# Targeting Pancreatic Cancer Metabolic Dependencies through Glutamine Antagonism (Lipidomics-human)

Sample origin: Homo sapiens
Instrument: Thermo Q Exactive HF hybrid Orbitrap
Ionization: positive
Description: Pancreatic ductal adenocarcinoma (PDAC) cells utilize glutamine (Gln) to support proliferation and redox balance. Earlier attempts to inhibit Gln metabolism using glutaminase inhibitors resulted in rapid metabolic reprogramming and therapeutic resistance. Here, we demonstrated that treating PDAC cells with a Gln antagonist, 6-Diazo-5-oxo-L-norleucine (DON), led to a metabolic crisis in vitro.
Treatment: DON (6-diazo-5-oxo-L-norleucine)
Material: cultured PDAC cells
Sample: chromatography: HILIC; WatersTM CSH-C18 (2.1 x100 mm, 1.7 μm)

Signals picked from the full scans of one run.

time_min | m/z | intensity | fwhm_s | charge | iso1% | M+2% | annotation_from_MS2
2.78 | 277.712 | 3.4e5 | 22 | - | - | - |
2.78 | 384.296 | 2.5e5 | 15 | - | - | - |
2.78 | 278.248 | 2.1e5 | 17 | - | - | - |
2.81 | 288.105 | 5.4e6 | 16 | 1 | 12 | 3 | C16H18NO2S+
2.81 | 316.212 | 2.9e6 | 15 | 1 | 13 | - |
2.81 | 116.053 | 5.2e5 | 16 | - | - | - |
2.81 | 330.116 | 3.1e5 | 15 | - | - | - |
2.81 | 300.232 | 3.0e5 | 18 | - | - | - |
2.81 | 328.154 | 2.4e5 | 16 | - | - | - |
2.81 | 300.065 | 2.3e5 | 12 | - | - | - |
2.81 | 272.128 | 2.3e5 | 16 | - | - | - |
2.84 | 300.159 | 3.0e7 | 18 | 1 | 19 | 1 |
2.84 | 295.181 | 1.5e6 | 19 | 1 | 20 | - | C19H23N2O+
2.84 | 213.091 | 1.1e6 | 16 | 1 | 12 | - |
2.84 | 309.227 | 3.6e5 | 12 | - | - | - |
2.84 | 335.212 | 3.3e5 | 22 | - | - | - |
2.84 | 256.169 | 3.0e5 | 15 | - | - | - |
2.86 | 522.355 | 7.7e5 | 21 | 1 | 28 | - |
2.86 | 480.308 | 2.4e5 | 21 | 1 | 29 | - |
2.86 | 77.742 | 2.2e5 | 31 | - | - | - |
2.89 | 229.137 | 5.9e6 | 14 | 1 | 10 | 3 | C11H21N2OS+
2.89 | 351.156 | 6.3e5 | 18 | 1 | 16 | - |
2.89 | 228.196 | 4.2e5 | 25 | 1 | 25 | - |
2.89 | 202.123 | 3.9e5 | 16 | - | - | - |
2.89 | 178.112 | 3.6e5 | 23 | 2 | 24 | - |
2.89 | 734.567 | 3.1e5 | 13 | - | - | - |
2.89 | 300.254 | 2.1e5 | 15 | - | - | - |
2.92 | 225.196 | 2.0e7 | 17 | 1 | 14 | 1 | Dicyclohexylurea, C13H24N2O [M+H]+
2.92 | 88.022 | 8.4e5 | 17 | - | - | - |
2.92 | 220.046 | 4.3e5 | 11 | - | - | - |
2.92 | 187.127 | 3.8e5 | 14 | - | - | - |
2.92 | 304.180 | 2.5e5 | 19 | 1 | 28 | - |
2.97 | 496.339 | 1.2e6 | 19 | 1 | 26 | - | LPC 16:0, C24H50NO7P [M+H]+
2.97 | 196.145 | 5.3e5 | 10 | 1 | 10 | - |
2.97 | 494.323 | 3.7e5 | 16 | 1 | 23 | - |
2.97 | 482.360 | 3.5e5 | 19 | 1 | 33 | - |
2.97 | 130.032 | 2.7e5 | 18 | - | - | - |
2.97 | 251.185 | 2.6e5 | 12 | - | - | - |
2.99 | 213.160 | 3.0e7 | 13 | 1 | 12 | - | C11H21N2O2+
2.99 | 222.113 | 1.2e6 | 11 | 1 | 9 | - | C12H16NO3+
2.99 | 88.076 | 1.1e6 | 15 | - | - | - |
2.99 | 468.308 | 2.9e5 | 18 | - | - | - |
2.99 | 359.987 | 2.7e5 | 33 | - | - | - |
2.99 | 336.120 | 2.4e5 | 17 | - | - | - |
3.01 | 171.149 | 4.2e6 | 12 | 1 | 7 | - |
3.01 | 217.101 | 3.1e5 | 11 | - | - | - |
3.06 | 236.074 | 5.1e5 | 11 | 1 | 10 | - |
3.06 | 240.081 | 2.7e5 | 11 | - | - | - |
3.08 | 226.180 | 7.6e5 | 11 | 1 | 12 | - |
3.08 | 324.083 | 7.2e5 | 15 | - | - | - |
3.08 | 282.073 | 5.2e5 | 14 | 1 | 10 | - |
3.08 | 244.191 | 3.7e5 | 9 | 1 | 11 | - |
3.10 | 221.074 | 1.6e6 | 14 | 1 | 7 | 3 | C11H13N2OS+
3.14 | 233.111 | 1.4e6 | 18 | - | - | - | N-Cyclohexyl-1,3-benzothiazol-2-amine, C13H16N2S [M+H]+
3.14 | 182.081 | 2.3e5 | 9 | - | - | - |
3.17 | 201.124 | 1.2e6 | 8 | 1 | 5 | - |
3.17 | 344.228 | 6.2e5 | 10 | - | - | - |
3.17 | 251.981 | 4.2e5 | 51 | - | - | - |
3.17 | 135.102 | 3.9e5 | 8 | - | - | - |
3.17 | 142.098 | 3.2e5 | 8 | - | - | - |
3.17 | 256.097 | 2.8e5 | 14 | 1 | 14 | - |
3.19 | 157.134 | 2.0e6 | 10 | 1 | 5 | - |
3.19 | 184.108 | 3.2e5 | 8 | - | - | - |
3.19 | 187.108 | 2.8e5 | 8 | - | - | - |
3.21 | 262.165 | 3.9e5 | 9 | - | - | - |
3.24 | 283.175 | 1.8e6 | 9 | 1 | 7 | 2 |
3.24 | 300.202 | 1.7e6 | 9 | 1 | 7 | - |
3.24 | 159.113 | 1.1e6 | 9 | 1 | 3 | - | C7H15N2O2+
3.24 | 215.139 | 6.2e5 | 9 | 1 | 6 | - |
3.24 | 276.123 | 2.2e5 | 7 | - | - | - |
3.26 | 302.196 | 4.9e6 | 7 | 1 | 13 | - | C15H28NO5+
3.26 | 239.149 | 4.1e6 | 7 | 1 | 8 | - |
3.26 | 194.118 | 1.3e6 | 12 | - | - | - |
3.26 | 107.050 | 5.7e5 | 10 | 1 | 5 | - |
3.26 | 282.137 | 5.2e5 | 7 | 1 | 8 | 5 |
3.26 | 256.175 | 4.6e5 | 7 | - | - | - |
3.26 | 196.097 | 3.6e5 | 9 | - | - | - |
3.26 | 176.074 | 2.8e5 | 7 | - | - | - |
3.26 | 265.165 | 2.7e5 | 7 | - | - | - |
3.26 | 229.155 | 2.5e5 | 10 | - | - | - |
3.26 | 230.150 | 2.2e5 | 6 | - | - | - |
3.26 | 387.719 | 2.2e5 | 8 | 2 | 25 | - |
3.26 | 231.170 | 2.1e5 | 7 | - | - | - |
3.29 | 192.160 | 2.3e6 | 16 | 1 | 7 | - | Triisopropanolamine, C9H21NO3 [M+H]+
3.29 | 239.140 | 9.9e5 | 11 | 1 | 8 | - |
3.29 | 187.144 | 6.0e5 | 10 | 1 | 7 | - |
3.31 | 195.123 | 1.2e6 | 15 | 1 | 4 | 6 |
3.33 | 114.092 | 1.0e6 | 43 | - | - | - |
3.36 | 247.167 | 2.6e5 | 32 | 1 | 10 | - |
3.38 | 258.149 | 1.5e6 | 20 | 1 | 13 | - |
3.38 | 173.075 | 2.3e5 | 15 | - | - | - |
3.42 | 117.103 | 7.2e5 | 14 | 1 | 4 | - |
3.42 | 213.098 | 5.6e5 | 61 | 1 | 7 | - |
3.49 | 143.118 | 2.9e6 | 17 | 1 | 6 | - |
3.49 | 145.097 | 9.8e5 | 18 | 1 | 4 | - |
3.49 | 298.347 | 4.6e5 | 34 | - | - | - |
3.49 | 215.070 | 3.1e5 | 16 | 1 | 11 | - |
3.51 | 142.086 | 4.4e5 | 17 | 1 | 6 | - |
3.57 | 152.017 | 6.0e5 | 13 | 1 | 4 | - |
3.57 | 195.059 | 3.6e5 | 16 | 1 | 6 | - |
3.59 | 236.092 | 4.3e5 | 34 | - | - | - |
3.59 | 125.071 | 2.3e5 | 74 | - | - | - |
3.62 | 181.026 | 2.0e6 | 16 | 1 | 3 | - |
3.62 | 227.175 | 4.6e5 | 24 | 1 | 9 | - |
3.64 | 198.053 | 2.8e5 | 13 | - | - | - |
3.73 | 167.994 | 1.1e6 | 13 | 1 | 4 | 6 | C7H5NS2 [M+H]+
3.93 | 151.033 | 3.6e5 | 14 | 1 | 5 | - |
4.06 | 206.139 | 8.3e5 | 25 | 1 | 6 | - |
4.09 | 298.097 | 2.2e5 | 27 | 1 | 9 | - |
4.16 | 194.081 | 2.5e5 | 44 | - | - | - |
4.27 | 131.082 | 5.6e6 | 20 | 1 | 6 | - |
4.27 | 88.076 | 3.3e6 | 20 | 1 | 4 | 1 |
4.27 | 72.045 | 2.3e5 | 18 | - | - | - |
4.30 | 89.072 | 1.7e6 | 18 | 1 | 3 | - |
4.30 | 100.076 | 5.3e5 | 30 | 1 | 3 | - |
4.32 | 159.113 | 1.6e6 | 23 | 1 | 4 | - |
4.38 | 79.022 | 2.8e5 | 18 | - | - | - |
4.43 | 123.056 | 7.4e6 | 18 | 1 | 6 | - |
4.45 | 104.107 | 4.6e5 | 172 | 1 | 4 | - |
4.63 | 167.093 | 2.5e6 | 23 | 1 | 6 | - |
4.66 | 284.331 | 5.9e5 | 49 | 1 | 15 | - |
4.68 | 148.043 | 2.3e5 | 29 | - | - | - |
4.91 | 130.086 | 8.9e5 | 20 | 1 | 4 | - |
4.91 | 148.097 | 5.1e5 | 20 | 1 | 4 | - |
4.95 | 202.180 | 4.6e6 | 33 | 1 | 11 | - | 4-Hydroxy-1-(2-hydroxyethyl)-2,2,6,6-tetramethylpiperidine, C11H23NO2 [M+H]+
5.11 | 125.071 | 2.3e5 | 172 | 1 | 5 | - |
5.20 | 170.081 | 8.2e6 | 19 | 1 | 9 | - |
5.20 | 152.071 | 1.5e6 | 18 | 1 | 6 | - |
5.20 | 134.060 | 3.1e5 | 18 | 1 | 5 | - |
5.25 | 271.075 | 6.6e5 | 27 | 1 | 7 | 3 |
5.34 | 150.055 | 9.0e5 | 20 | 1 | 5 | - |
5.34 | 168.066 | 8.4e5 | 19 | 1 | 6 | - |
5.43 | 211.997 | 2.7e5 | 19 | 1 | 4 | 3 |
5.52 | 223.950 | 4.8e5 | 111 | - | - | - |
5.52 | 294.254 | 4.5e5 | 41 | - | - | - |
5.63 | 144.982 | 3.9e6 | 286 | 1 | 3 | 45 |
5.63 | 232.154 | 1.2e6 | 26 | - | - | - | CAR 4:0, C11H21NO4 [M+H]+
5.63 | 197.060 | 4.3e5 | 149 | - | - | - |
5.70 | 100.040 | 2.2e5 | 17 | - | - | - |
5.72 | 268.182 | 2.2e5 | 8 | 1 | 17 | - |
5.79 | 268.026 | 3.3e5 | 19 | 1 | 12 | - |
5.81 | 128.954 | 6.4e5 | 191 | - | - | - |
5.81 | 252.243 | 4.7e5 | 37 | - | - | - |
5.81 | 137.065 | 2.5e5 | 20 | - | - | - |
5.83 | 268.104 | 4.1e7 | 21 | 1 | 11 | - |
5.83 | 269.102 | 4.7e5 | 19 | - | - | - |
5.86 | 268.184 | 3.6e5 | 15 | - | - | - |
5.90 | 92.038 | 6.9e5 | 566 | - | - | - |
5.92 | 88.022 | 1.2e6 | 21 | 1 | 3 | - |
5.92 | 91.026 | 7.4e5 | 20 | - | - | - |
5.92 | 268.023 | 2.1e5 | 9 | - | - | - |
5.94 | 134.027 | 2.8e6 | 20 | - | - | - |
5.94 | 138.034 | 1.9e6 | 20 | - | - | - |
6.08 | 171.149 | 5.0e5 | 28 | 1 | 6 | - |
6.08 | 202.107 | 2.6e5 | 23 | - | - | - |
6.10 | 220.118 | 8.4e6 | 23 | 1 | 10 | - |
6.10 | 150.113 | 1.9e6 | 16 | 1 | 4 | - |
6.10 | 242.100 | 8.9e5 | 19 | 1 | 6 | - |
6.10 | 185.111 | 5.6e5 | 32 | - | - | - |
6.14 | 154.061 | 5.4e6 | 20 | 1 | 5 | - |
6.21 | 136.062 | 7.0e6 | 40 | 1 | 5 | - |
6.21 | 160.097 | 2.9e5 | 25 | - | - | - |
6.23 | 215.139 | 3.0e5 | 45 | 1 | 9 | - |
6.28 | 158.118 | 2.4e5 | 20 | - | - | - |
6.39 | 87.056 | 3.1e5 | 21 | 1 | 2 | - |
6.48 | 218.139 | 1.9e6 | 21 | 1 | 8 | - |
6.51 | 114.067 | 1.4e6 | 18 | - | - | - |
6.65 | 241.155 | 2.8e5 | 23 | 1 | 10 | - |
6.65 | 113.035 | 2.2e5 | 17 | - | - | - |
6.72 | 234.077 | 2.6e6 | 40 | - | - | - |
6.72 | 120.057 | 3.9e5 | 7 | - | - | - |
6.74 | 149.023 | 5.5e5 | 20 | - | - | - |
6.74 | 162.076 | 3.1e5 | 22 | - | - | - |
6.78 | 166.126 | 6.9e5 | 6 | 1 | 11 | - |
6.81 | 120.105 | 1.1e6 | 11 | 1 | 5 | - |
6.81 | 120.105 | 5.3e5 | 10 | 1 | 11 | - |
6.81 | 176.072 | 2.6e5 | 8 | - | - | - |
6.81 | 129.079 | 2.3e5 | 18 | - | - | - |
6.86 | 149.060 | 9.7e5 | 16 | 1 | 8 | - |
6.86 | 210.050 | 7.3e5 | 24 | - | - | - |
6.86 | 107.050 | 6.2e5 | 16 | - | - | - |
6.86 | 190.086 | 4.0e5 | 15 | 1 | 13 | - |
6.86 | 124.085 | 3.6e5 | 15 | - | - | - |
6.88 | 166.086 | 1.0e8 | 16 | 1 | 11 | - |
6.88 | 120.081 | 9.5e7 | 16 | 1 | 10 | - |
6.88 | 176.113 | 2.6e7 | 18 | - | - | - |
6.88 | 129.105 | 1.9e7 | 18 | - | - | - |
6.88 | 103.055 | 7.6e6 | 16 | 1 | 7 | - |
6.88 | 118.065 | 3.2e6 | 16 | 1 | 6 | 1 |
6.88 | 111.081 | 1.7e6 | 15 | - | - | - |
6.88 | 144.081 | 1.3e6 | 16 | 1 | 7 | - |
6.88 | 128.101 | 1.1e6 | 18 | - | - | - |
6.88 | 131.049 | 9.2e5 | 15 | 1 | 11 | - |
6.88 | 121.508 | 2.2e5 | 12 | - | - | - |
6.90 | 212.095 | 1.6e7 | 112 | - | - | - | C7H18NO4S+
6.90 | 175.110 | 1.7e6 | 16 | - | - | - |
6.90 | 188.068 | 6.8e5 | 16 | 1 | 8 | - |
6.90 | 91.055 | 6.4e5 | 17 | 1 | 7 | - |
6.90 | 176.071 | 2.7e5 | 12 | - | - | - |
6.90 | 129.078 | 2.3e5 | 13 | - | - | - |
